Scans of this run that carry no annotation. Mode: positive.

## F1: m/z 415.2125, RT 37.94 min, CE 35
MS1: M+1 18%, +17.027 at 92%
strong (>30%): 119.158 295.035
medium (5-30%): 277.117 396.179 133.050 406.901 127.076 397.305 247.072 259.000

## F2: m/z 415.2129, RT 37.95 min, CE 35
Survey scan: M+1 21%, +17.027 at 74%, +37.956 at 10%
strong (>30%): 119.100
medium (5-30%): 295.183 133.173 277.034 396.227 279.172 406.833 127.143 247.019 397.271

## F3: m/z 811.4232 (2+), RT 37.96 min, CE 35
strong (>30%): 736.779 680.281 737.472
medium (5-30%): 788.510 1165.539 680.902 723.013 666.556 1164.679 794.083

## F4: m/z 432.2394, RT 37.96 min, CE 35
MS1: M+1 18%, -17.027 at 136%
strong (>30%): 415.143 165.150 414.289 206.114
medium (5-30%): 396.341 207.145 340.254 391.138 339.251 319.218

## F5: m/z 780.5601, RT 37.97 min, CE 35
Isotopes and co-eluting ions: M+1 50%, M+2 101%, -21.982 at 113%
strong (>30%): 500.540 697.508 597.614 502.490 721.503 553.613
medium (5-30%): 518.450 622.518 475.401 674.624

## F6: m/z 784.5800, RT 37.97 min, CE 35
strong (>30%): 643.355 766.344 504.383
medium (5-30%): 599.300 387.270 553.484 503.376 319.315 686.820 656.393

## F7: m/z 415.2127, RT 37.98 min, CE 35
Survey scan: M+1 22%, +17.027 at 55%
strong (>30%): 119.066 295.168
medium (5-30%): 277.060 247.015 127.140 396.273 397.216 279.154
weak (<5%): 259.027 406.813

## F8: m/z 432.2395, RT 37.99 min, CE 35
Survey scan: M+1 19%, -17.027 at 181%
strong (>30%): 415.077 165.155 422.828 319.251
medium (5-30%): 206.014 205.077 404.429 414.181 353.771 417.249

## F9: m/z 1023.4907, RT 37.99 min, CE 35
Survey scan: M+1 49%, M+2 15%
strong (>30%): 937.404 713.149 861.389 890.931 925.139 645.929 1005.513 634.341
medium (5-30%): 907.677 919.608

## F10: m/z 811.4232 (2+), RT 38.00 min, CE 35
strong (>30%): 736.785 680.223 737.485
medium (5-30%): 788.290 1165.502 680.986 722.834 1222.588 793.558 789.130

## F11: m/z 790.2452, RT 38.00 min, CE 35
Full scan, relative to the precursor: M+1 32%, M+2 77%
strong (>30%): 375.911 307.968
medium (5-30%): 266.150
weak (<5%): 772.411 650.405 690.468 604.181 648.777 755.299 502.137

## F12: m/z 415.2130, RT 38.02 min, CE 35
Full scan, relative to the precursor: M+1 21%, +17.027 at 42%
strong (>30%): 119.095 295.098
medium (5-30%): 133.161 277.024 127.048 247.097 259.164 279.144 397.185 396.195

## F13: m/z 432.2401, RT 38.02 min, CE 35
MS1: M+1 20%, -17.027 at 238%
strong (>30%): 415.195
weak (<5%): 166.214 375.017 362.312 284.217 413.474 318.951 388.668

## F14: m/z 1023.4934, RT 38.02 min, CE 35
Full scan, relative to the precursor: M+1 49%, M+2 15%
strong (>30%): 325.094 713.531 759.555 712.925 389.395 890.818 867.874 844.665 907.131
medium (5-30%): 683.047

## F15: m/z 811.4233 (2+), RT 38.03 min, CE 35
strong (>30%): 736.779 680.422 737.490
medium (5-30%): 788.445 1165.466 722.987 666.509 1164.455 1066.505 793.649

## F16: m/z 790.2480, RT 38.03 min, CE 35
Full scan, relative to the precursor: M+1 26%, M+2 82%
strong (>30%): 375.921 308.039
medium (5-30%): 604.484 772.562 553.638 558.948 690.404 502.406
weak (<5%): 661.582 478.403

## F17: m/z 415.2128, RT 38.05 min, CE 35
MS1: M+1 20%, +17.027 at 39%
strong (>30%): 119.079 295.121
medium (5-30%): 133.114 277.101 279.209 246.963 397.232 127.120 259.062
weak (<5%): 406.887

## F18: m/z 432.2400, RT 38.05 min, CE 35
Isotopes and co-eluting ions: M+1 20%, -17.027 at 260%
strong (>30%): 414.998 166.177 403.091 376.316 165.210 390.971 206.243 368.829 413.996
medium (5-30%): 411.336

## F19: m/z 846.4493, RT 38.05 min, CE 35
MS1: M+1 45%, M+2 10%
strong (>30%): 828.464 688.442 810.362 772.550 728.479 775.612 677.653
medium (5-30%): 697.296 715.219 823.744

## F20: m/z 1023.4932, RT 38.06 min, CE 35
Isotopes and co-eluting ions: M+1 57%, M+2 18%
strong (>30%): 937.526 713.488 537.272
medium (5-30%): 856.505 936.036 1005.405 725.931 880.369 760.534

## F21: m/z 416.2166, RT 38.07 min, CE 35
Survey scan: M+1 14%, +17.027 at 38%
strong (>30%): 119.120 407.078 296.141 396.174
medium (5-30%): 295.104 133.061 397.348 347.902 277.086 280.149

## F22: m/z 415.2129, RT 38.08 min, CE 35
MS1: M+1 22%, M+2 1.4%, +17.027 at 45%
strong (>30%): 119.143 295.086
medium (5-30%): 277.180 127.066 247.070 279.231 406.876 151.151 259.075
weak (<5%): 397.246

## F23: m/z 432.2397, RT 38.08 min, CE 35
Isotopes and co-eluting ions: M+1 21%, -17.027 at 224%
strong (>30%): 414.784 316.248
medium (5-30%): 223.187 370.250 364.942 270.184 205.003 413.412 256.990 266.813

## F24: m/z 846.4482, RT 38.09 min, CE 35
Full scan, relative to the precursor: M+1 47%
strong (>30%): 828.328 810.289 772.353 688.352 728.328 715.435 771.701 737.271
medium (5-30%): 746.451 758.095

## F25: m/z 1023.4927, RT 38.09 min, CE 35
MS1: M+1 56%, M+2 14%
strong (>30%): 937.502 542.488 890.831 919.377 825.625
medium (5-30%): 713.228 948.664 995.688 731.776 743.335

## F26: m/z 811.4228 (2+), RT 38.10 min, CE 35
strong (>30%): 737.079 680.404
medium (5-30%): 722.989 788.367 736.444 1165.586 666.348 793.768 1164.615 1222.618

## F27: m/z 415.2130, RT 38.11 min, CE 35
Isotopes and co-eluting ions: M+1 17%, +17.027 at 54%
strong (>30%): 119.089 295.075
medium (5-30%): 133.048 277.097 127.059 246.991 396.220 397.279 406.870 404.175

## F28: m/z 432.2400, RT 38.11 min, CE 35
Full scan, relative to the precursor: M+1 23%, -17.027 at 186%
strong (>30%): 415.213 165.201 164.046 389.919 341.806 422.789 319.116
medium (5-30%): 258.155 358.358 414.411

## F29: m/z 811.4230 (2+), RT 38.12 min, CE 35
strong (>30%): 736.755 680.202 737.474
medium (5-30%): 788.503 1165.438 680.912 722.784 666.215 1222.514 793.616

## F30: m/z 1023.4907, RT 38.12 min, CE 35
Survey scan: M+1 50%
strong (>30%): 937.439 713.372 895.528 743.175 718.257 925.549
medium (5-30%): 616.733 757.276 867.281 731.120

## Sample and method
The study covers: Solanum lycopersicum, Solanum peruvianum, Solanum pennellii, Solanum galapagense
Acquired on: LTQ-FT (Thermo Fisher Scientific)
Sample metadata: organism: Solanum habrochaites; tissue: fruit; cultivar: LA1777
Project: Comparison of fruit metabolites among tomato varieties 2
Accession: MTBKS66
